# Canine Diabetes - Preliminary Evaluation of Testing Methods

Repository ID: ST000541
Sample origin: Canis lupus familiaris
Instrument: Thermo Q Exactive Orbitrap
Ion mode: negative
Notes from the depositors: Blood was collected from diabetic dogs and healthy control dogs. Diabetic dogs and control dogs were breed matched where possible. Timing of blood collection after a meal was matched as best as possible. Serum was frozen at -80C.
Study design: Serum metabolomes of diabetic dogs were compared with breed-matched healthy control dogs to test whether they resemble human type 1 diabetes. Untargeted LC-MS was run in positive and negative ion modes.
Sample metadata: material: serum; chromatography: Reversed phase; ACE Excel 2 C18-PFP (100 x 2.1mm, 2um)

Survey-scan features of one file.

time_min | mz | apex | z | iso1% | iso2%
6.22 | 180.0666 | 3.2e5 | - | - | -
6.22 | 170.0918 | 3.1e5 | - | - | -
6.22 | 316.0672 | 2.6e5 | 1 | 15 | -
6.22 | 112.0040 | 2.1e5 | - | - | -
6.22 | 226.0722 | 1.7e5 | 1 | 13 | -
6.22 | 157.0254 | 1.7e5 | - | - | -
6.22 | 117.0193 | 1.4e5 | - | - | -
6.22 | 142.0146 | 1.3e5 | - | - | -
6.22 | 413.1028 | 1.1e5 | - | - | -
6.22 | 100.9879 | 9.4e4 | - | - | -
6.22 | 564.1934 | 9.4e4 | - | - | -
6.22 | 288.0726 | 9.1e4 | - | - | -
6.22 | 149.0091 | 8.4e4 | - | - | -
6.22 | 130.0146 | 6.4e5 | - | - | -
6.22 | 132.0303 | 1.8e5 | - | - | -
6.22 | 171.0412 | 1.5e5 | - | - | -
6.22 | 231.0258 | 7.6e4 | - | - | -
6.23 | 350.0717 | 3.8e5 | 1 | 16 | -
6.23 | 92.0067 | 1.8e5 | - | - | -
6.23 | 394.0612 | 9.7e4 | - | - | -
6.23 | 276.0486 | 8.1e4 | - | - | -
6.23 | 318.0607 | 3.7e5 | 1 | 11 | 33
6.23 | 601.1530 | 8.1e4 | 1 | 29 | 38
6.23 | 150.0415 | 7.2e4 | - | - | -
6.24 | 148.9546 | 2.0e5 | - | - | -
6.24 | 96.0088 | 1.1e5 | - | - | -
6.24 | 502.0891 | 8.2e4 | 1 | 24 | -
6.24 | 92.0250 | 1.9e5 | - | - | -
6.24 | 216.1240 | 1.2e5 | - | - | -
6.24 | 115.0149 | 9.5e4 | - | - | -
6.24 | 222.9355 | 9.0e4 | - | - | -
6.25 | 79.9567 | 1.1e5 | - | - | -
6.25 | 286.9842 | 2.5e5 | - | - | -
6.26 | 330.9740 | 2.0e5 | 1 | 12 | -
6.26 | 118.0146 | 2.1e5 | - | - | -
6.26 | 92.0250 | 2.1e5 | - | - | -
6.26 | 139.0150 | 1.2e5 | - | - | -
6.26 | 187.0360 | 1.2e5 | - | - | -
6.26 | 158.0094 | 9.9e4 | - | - | -
6.27 | 169.0255 | 1.3e5 | - | - | -
6.27 | 144.0303 | 1.2e5 | - | - | -
6.27 | 201.0152 | 8.1e4 | - | - | -
6.27 | 89.0095 | 1.3e5 | - | - | -
6.27 | 276.9552 | 8.5e4 | - | - | -
6.28 | 217.9890 | 2.7e5 | - | - | -
6.29 | 246.0981 | 1.3e5 | 1 | 13 | -
6.29 | 89.0753 | 9.5e4 | - | - | -
6.30 | 226.1448 | 7.9e4 | - | - | -
6.31 | 92.0250 | 2.0e5 | - | - | -
6.31 | 103.0147 | 1.6e5 | - | - | -
6.31 | 305.0544 | 1.1e5 | - | - | -
6.32 | 315.0834 | 1.5e5 | 1 | 15 | -
6.33 | 88.9661 | 1.2e5 | - | - | -
6.33 | 92.0067 | 1.8e5 | - | - | -
6.34 | 89.0100 | 1.2e5 | - | - | -
6.35 | 92.0250 | 2.0e5 | 1 | 6 | -
6.35 | 109.0658 | 1.5e5 | - | - | -
6.35 | 390.0790 | 4.9e5 | 1 | 17 | -
6.35 | 346.0891 | 3.5e5 | 1 | 14 | -
6.35 | 412.0608 | 2.3e5 | 1 | 19 | -
6.35 | 239.0536 | 1.4e5 | - | - | -
6.35 | 261.0614 | 9.1e4 | 1 | 15 | -
6.36 | 254.0782 | 5.9e5 | 1 | 11 | 3
6.36 | 290.0549 | 5.8e5 | 1 | 15 | 32
6.36 | 368.0709 | 4.6e5 | 1 | 13 | -
6.36 | 426.1519 | 3.7e5 | 1 | 21 | 5
6.36 | 256.0940 | 9.9e4 | - | - | -
6.37 | 92.0250 | 2.1e5 | - | - | -
6.37 | 326.1244 | 1.0e5 | 1 | 17 | -
6.37 | 159.0775 | 2.6e5 | 1 | 8 | -
6.37 | 116.0717 | 2.5e5 | - | - | -
6.39 | 210.0772 | 3.5e5 | 1 | 12 | -
6.40 | 403.1833 | 7.7e4 | 1 | 19 | -
6.41 | 220.0648 | 2.7e5 | - | - | -
6.42 | 198.9363 | 1.6e5 | - | - | -
6.42 | 146.9612 | 3.1e5 | - | - | -
6.42 | 240.9279 | 1.2e5 | - | - | -
6.44 | 92.0250 | 2.1e5 | - | - | -
6.45 | 346.0891 | 2.3e5 | 1 | 16 | -
6.45 | 193.0353 | 8.9e4 | - | - | -
6.45 | 237.0629 | 8.1e4 | - | - | -
6.45 | 362.0842 | 1.1e5 | 1 | 21 | -
6.47 | 246.0810 | 1.1e5 | 1 | 14 | -
6.49 | 253.0829 | 2.0e5 | 1 | 15 | -
6.49 | 275.0656 | 1.1e5 | - | - | -
6.49 | 207.0774 | 4.3e5 | 1 | 12 | -
6.49 | 190.0509 | 1.8e5 | - | - | -
6.50 | 173.0455 | 3.0e5 | 1 | 8 | -
6.50 | 268.1166 | 3.1e5 | 1 | 12 | -
6.50 | 330.0871 | 1.2e5 | 1 | 19 | -
6.50 | 236.1056 | 7.5e4 | - | - | -
6.52 | 275.0542 | 1.3e5 | - | - | -
6.52 | 239.0785 | 8.5e4 | - | - | -
6.53 | 92.0067 | 1.9e5 | - | - | -
6.53 | 131.0350 | 1.3e5 | - | - | -
6.54 | 313.1042 | 7.3e4 | - | - | -
6.54 | 92.0250 | 2.1e5 | - | - | -
6.54 | 204.1240 | 8.0e4 | - | - | -
6.56 | 92.0067 | 1.8e5 | - | - | -
6.57 | 283.0683 | 7.3e4 | - | - | -
6.57 | 180.0666 | 3.3e5 | 1 | 9 | -
6.57 | 250.1084 | 1.7e5 | 1 | 20 | -
6.57 | 198.0772 | 1.1e5 | - | - | -
6.58 | 92.0250 | 2.2e5 | - | - | -
6.58 | 153.0306 | 1.1e5 | - | - | -
6.58 | 303.0833 | 9.4e4 | - | - | -
6.59 | 293.0544 | 9.4e4 | - | - | -
6.60 | 316.0616 | 8.2e4 | - | - | -
6.61 | 159.0663 | 7.6e4 | - | - | -
6.62 | 258.0447 | 8.7e4 | - | - | -
6.62 | 188.0928 | 8.6e4 | - | - | -
6.62 | 308.0986 | 1.0e5 | - | - | -
6.62 | 237.0856 | 8.5e4 | - | - | -
6.63 | 169.0982 | 6.1e5 | 1 | 8 | -
6.63 | 286.0909 | 1.1e5 | - | - | -
6.63 | 142.0873 | 4.7e5 | 1 | 7 | -
6.63 | 141.0558 | 3.3e5 | 1 | 8 | -
6.64 | 203.0019 | 1.2e5 | - | - | -
6.64 | 89.0101 | 8.2e4 | - | - | -
6.66 | 92.0250 | 2.2e5 | - | - | -
6.66 | 219.0775 | 8.3e4 | - | - | -
6.67 | 149.0279 | 2.1e5 | - | - | -
6.69 | 281.0890 | 9.1e4 | - | - | -
6.71 | 158.0822 | 7.4e4 | - | - | -
6.71 | 328.0674 | 9.3e4 | 1 | 16 | -
6.72 | 86.0244 | 8.3e4 | - | - | -
6.72 | 127.0150 | 1.5e5 | - | - | -
6.73 | 141.0306 | 3.1e5 | - | - | -
6.73 | 92.0067 | 1.7e5 | - | - | -
6.73 | 99.0197 | 1.6e5 | - | - | -
6.73 | 123.0201 | 1.4e5 | - | - | -
6.73 | 126.0198 | 1.0e5 | - | - | -
6.73 | 97.0404 | 8.7e4 | - | - | -
6.73 | 296.1000 | 7.9e4 | - | - | -
6.73 | 327.0945 | 2.4e5 | 1 | 15 | -
6.73 | 198.0748 | 8.6e4 | - | - | -
6.73 | 330.0870 | 2.5e5 | 1 | 15 | -
6.73 | 236.1058 | 2.1e5 | 1 | 10 | 30
6.73 | 336.1042 | 1.3e5 | 1 | 12 | -
6.73 | 491.1617 | 1.2e5 | 1 | 26 | 36
6.73 | 317.0656 | 1.1e5 | - | - | -
6.73 | 127.0514 | 9.9e4 | - | - | -
6.73 | 214.1086 | 7.1e4 | - | - | -
6.74 | 225.0880 | 1.5e5 | - | - | -
6.74 | 365.1356 | 8.9e4 | - | - | -
6.74 | 89.0239 | 2.2e5 | - | - | -
6.74 | 326.0019 | 8.4e4 | - | - | -
6.75 | 113.0356 | 2.5e5 | - | - | -
6.75 | 346.0891 | 1.3e5 | 1 | 18 | -
6.75 | 212.0541 | 1.3e5 | - | - | -
6.75 | 343.0894 | 1.0e5 | - | - | -
6.76 | 143.0714 | 2.2e5 | - | - | -
6.77 | 207.0874 | 1.3e5 | - | - | -
6.78 | 137.0357 | 1.5e5 | - | - | -
6.79 | 265.0829 | 4.9e5 | 1 | 13 | -
6.79 | 98.0245 | 2.4e5 | 1 | 5 | -
6.79 | 92.0066 | 1.7e5 | - | - | -
6.80 | 261.9848 | 1.0e5 | - | - | -
6.80 | 235.0724 | 2.0e5 | 1 | 14 | -
6.81 | 330.0943 | 2.0e5 | 1 | 12 | -
6.81 | 284.0887 | 2.3e5 | 1 | 13 | -
6.82 | 129.0307 | 1.2e5 | - | - | -
6.82 | 143.0462 | 7.7e4 | - | - | -
6.83 | 199.0069 | 1.0e5 | - | - | -
6.83 | 229.1557 | 2.3e5 | 1 | 13 | -
6.83 | 157.0506 | 2.7e5 | 1 | 6 | -
6.84 | 131.0713 | 5.7e5 | 1 | 7 | -
6.84 | 178.9772 | 9.1e4 | - | - | -
6.84 | 243.0484 | 7.1e4 | - | - | -
6.84 | 159.0663 | 1.1e5 | - | - | -
6.84 | 115.0765 | 9.7e4 | - | - | -
6.84 | 241.0329 | 9.7e4 | - | - | -
6.84 | 219.0875 | 9.0e4 | - | - | -
6.84 | 287.0384 | 7.2e4 | - | - | -
6.85 | 290.0342 | 1.0e5 | - | - | -
6.85 | 186.0771 | 1.2e5 | - | - | -
6.85 | 85.0653 | 7.8e4 | - | - | -
6.85 | 243.0983 | 7.6e4 | - | - | -
6.85 | 265.0304 | 2.2e5 | - | - | -
6.85 | 284.1500 | 7.1e4 | - | - | -
6.86 | 180.0415 | 8.5e4 | - | - | -
6.86 | 189.0113 | 1.1e5 | - | - | -
6.86 | 214.0333 | 1.0e5 | - | - | -
6.86 | 229.0235 | 1.3e5 | - | - | -
6.86 | 230.9968 | 1.3e5 | - | - | -
6.87 | 187.0143 | 3.4e5 | - | - | -
6.87 | 281.1006 | 2.7e5 | 1 | 16 | -
6.87 | 111.0200 | 1.9e5 | - | - | -
6.87 | 323.1098 | 1.5e5 | 1 | 17 | -
6.87 | 113.9809 | 9.5e4 | - | - | -
6.87 | 147.0663 | 8.3e4 | - | - | -
6.87 | 89.0239 | 2.4e5 | - | - | -
6.87 | 92.0250 | 2.1e5 | - | - | -
6.87 | 92.0067 | 1.9e5 | - | - | -
6.87 | 274.9860 | 8.5e4 | - | - | -
6.87 | 310.0003 | 8.2e4 | - | - | -
6.87 | 190.0389 | 7.8e4 | - | - | -
6.87 | 175.9513 | 7.8e4 | - | - | -
6.87 | 216.0624 | 4.1e5 | 1 | 8 | 7
6.87 | 215.0674 | 1.6e5 | - | - | -
